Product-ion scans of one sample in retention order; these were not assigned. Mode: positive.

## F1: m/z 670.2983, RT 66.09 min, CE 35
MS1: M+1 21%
m/z	intensity
267.175	60
295.117	108
308.296	46
313.203	111
331.209	158
345.308	43
363.308	82
420.353	42
431.306	170
473.317	76
491.294	999
492.376	38
505.366	161
509.248	752
523.261	636
541.250	334
563.390	91
595.461	480
620.453	70
638.320	845
651.370	48
652.453	188

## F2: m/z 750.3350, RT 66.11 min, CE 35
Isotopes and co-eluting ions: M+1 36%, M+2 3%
m/z	intensity
379.135	33
475.377	60
603.414	999
621.389	116

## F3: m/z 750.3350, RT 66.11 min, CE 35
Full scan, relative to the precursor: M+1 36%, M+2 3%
m/z	intensity
379.192	37
475.390	64
603.422	999
604.410	364
621.317	139
622.372	33
732.440	34

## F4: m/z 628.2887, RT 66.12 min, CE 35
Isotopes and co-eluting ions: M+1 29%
m/z	intensity
435.421	35
564.324	519
596.171	999

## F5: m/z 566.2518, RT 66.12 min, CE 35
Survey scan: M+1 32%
m/z	intensity
179.108	98
233.059	49
259.171	54
271.121	95
272.125	65
273.187	104
274.092	67
275.183	124
316.314	107
401.328	205
404.160	140
418.368	60
419.325	261
434.204	39
436.430	49
437.326	97
473.305	149
490.467	50
491.359	79
504.335	41
521.410	39
548.267	999

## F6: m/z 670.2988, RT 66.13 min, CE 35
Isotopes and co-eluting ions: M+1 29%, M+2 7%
m/z	intensity
205.197	48
267.096	55
295.093	147
313.361	49
331.101	114
345.365	36
363.241	91
388.209	45
431.322	117
473.283	97
491.284	999
492.185	94
505.312	174
509.342	741
523.316	544
541.161	402
563.503	45
595.461	470
620.342	142
638.428	921
651.700	54
652.460	114

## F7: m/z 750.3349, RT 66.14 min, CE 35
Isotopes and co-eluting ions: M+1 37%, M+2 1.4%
m/z	intensity
379.260	43
475.383	64
603.453	999
604.439	291
621.368	144
622.426	37

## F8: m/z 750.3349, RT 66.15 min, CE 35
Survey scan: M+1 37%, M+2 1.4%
m/z	intensity
379.243	34
475.476	35
476.350	54
603.651	280
604.451	999
605.398	260
621.573	37
622.410	142
623.373	34
733.377	36

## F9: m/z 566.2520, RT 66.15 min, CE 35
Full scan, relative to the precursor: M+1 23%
m/z	intensity
179.065	67
228.127	44
233.170	51
241.159	47
259.160	45
271.004	150
272.074	85
273.197	119
274.231	89
275.280	89
316.109	127
401.295	232
404.266	190
418.268	73
419.271	407
436.272	44
437.324	149
473.415	191
491.324	93
520.365	65
548.279	999
556.571	43

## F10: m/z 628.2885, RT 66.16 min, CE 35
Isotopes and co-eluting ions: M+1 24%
m/z	intensity
435.311	31
564.326	542
596.224	999
610.439	37

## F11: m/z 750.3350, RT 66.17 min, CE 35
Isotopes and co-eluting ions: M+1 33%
m/z	intensity
379.133	33
475.293	63
603.423	999
621.329	112
732.459	32

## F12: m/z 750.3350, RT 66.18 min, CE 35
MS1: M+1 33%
m/z	intensity
379.271	42
475.375	68
603.412	999
604.412	368
621.352	145
622.389	40

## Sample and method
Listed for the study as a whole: Petroselinum crispum, blank sample
Acquired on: LTQ-FT (Thermo Fisher Scientific)
Sample: organism: Petroselinum crispum; treatment: cultivation shelf grown; cultivar: Paramount; tissue: root
Title: LC-MS analysis of parsley
Accession: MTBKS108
